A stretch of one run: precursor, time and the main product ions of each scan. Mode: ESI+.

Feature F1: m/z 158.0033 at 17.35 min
125.0029 ... 999
97.0082 ... 407
106.9925 ... 242
55.9353 ... 119
78.9978 ... 115
146.9616 ... 75
128.9510 ... 64
111.9688 ... 46
153.9561 ... 45

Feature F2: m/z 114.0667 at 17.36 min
72.9379 ... 999
90.9484 ... 335
114.0668 ... 210
108.9587 ... 70

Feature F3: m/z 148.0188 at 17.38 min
148.0190 ... 999
138.0342 ... 672
97.0082 ... 641

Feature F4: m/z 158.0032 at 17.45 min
125.0029 ... 999
97.0082 ... 391
106.9925 ... 251
55.9353 ... 132
78.9978 ... 103
146.9615 ... 91
128.9510 ... 73
153.9561 ... 50

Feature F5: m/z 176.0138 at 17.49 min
125.0029 ... 999
106.9924 ... 267
97.0082 ... 260
146.9615 ... 189
176.0137 ... 186
158.0031 ... 163
128.9510 ... 142
55.9353 ... 123
153.9562 ... 93
78.9977 ... 70

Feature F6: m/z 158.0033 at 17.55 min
125.0029 ... 999
97.0082 ... 386
106.9925 ... 248
78.9978 ... 111
55.9353 ... 110
146.9615 ... 86
128.9511 ... 59
153.9562 ... 49

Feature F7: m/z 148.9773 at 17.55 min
148.9776 ... 999
93.0705 ... 757
143.9278 ... 653

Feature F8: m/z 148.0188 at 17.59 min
148.0190 ... 999
97.0081 ... 816
138.0346 ... 705
120.0241 ... 408
134.1708 ... 372
68.9385 ... 361
95.9782 ... 321
120.0454 ... 310
97.1014 ... 293

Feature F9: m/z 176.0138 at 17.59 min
125.0028 ... 999
97.0082 ... 289
106.9924 ... 280
176.0136 ... 197
146.9614 ... 181
158.0031 ... 180
55.9353 ... 125
128.9510 ... 121
135.9457 ... 80
153.9562 ... 74

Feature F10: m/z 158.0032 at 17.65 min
125.0029 ... 999
97.0082 ... 364
106.9925 ... 248
55.9353 ... 111
78.9978 ... 103
146.9615 ... 79
128.9511 ... 67
153.9561 ... 52

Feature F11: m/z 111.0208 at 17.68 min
88.0049 ... 999
97.0101 ... 879
87.0047 ... 133
106.0152 ... 81
55.0552 ... 49
83.0609 ... 47

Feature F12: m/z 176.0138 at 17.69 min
125.0029 ... 999
97.0082 ... 317
106.9924 ... 293
158.0031 ... 202
176.0137 ... 190
146.9615 ... 173
128.9510 ... 157
55.9353 ... 114
153.9562 ... 80
135.9454 ... 62

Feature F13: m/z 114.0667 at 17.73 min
72.9379 ... 999
90.9483 ... 368
114.0666 ... 256
108.9588 ... 75
68.0503 ... 57

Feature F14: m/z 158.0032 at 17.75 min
125.0029 ... 999
97.0082 ... 372
106.9924 ... 239
55.9353 ... 124
78.9977 ... 102
146.9615 ... 71
128.9511 ... 69
153.9562 ... 46
111.9688 ... 42

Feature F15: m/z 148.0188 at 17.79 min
148.0189 ... 999
138.0340 ... 866
97.0083 ... 759
68.9377 ... 422
130.0296 ... 409
105.0702 ... 388

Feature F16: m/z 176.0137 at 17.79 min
125.0028 ... 999
106.9924 ... 287
97.0082 ... 270
158.0030 ... 196
176.0136 ... 187
146.9614 ... 187
128.9510 ... 149
55.9353 ... 118
78.9977 ... 79
153.9557 ... 70

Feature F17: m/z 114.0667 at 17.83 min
72.9379 ... 999
90.9484 ... 368
114.0666 ... 253
108.9587 ... 62
68.0504 ... 49

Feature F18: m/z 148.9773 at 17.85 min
93.0704 ... 999
148.9769 ... 858
107.0857 ... 685
75.0271 ... 556
107.9501 ... 446

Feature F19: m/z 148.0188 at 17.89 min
97.0082 ... 999
120.0243 ... 743
138.0345 ... 618
68.9372 ... 606
130.0287 ... 521

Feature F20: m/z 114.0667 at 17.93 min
72.9379 ... 999
90.9484 ... 401
114.0665 ... 251
108.9588 ... 71
68.0503 ... 56

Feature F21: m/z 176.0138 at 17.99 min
125.0029 ... 999
97.0082 ... 293
106.9924 ... 288
176.0137 ... 211
158.0031 ... 172
146.9615 ... 159
128.9510 ... 135
55.9353 ... 110
78.9977 ... 78
153.9561 ... 69

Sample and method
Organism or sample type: Homo sapiens
Study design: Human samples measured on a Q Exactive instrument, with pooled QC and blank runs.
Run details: method: Q Exactive
Dataset: data grenoble-08-06-2020-blabla
Tags: chu
Accession: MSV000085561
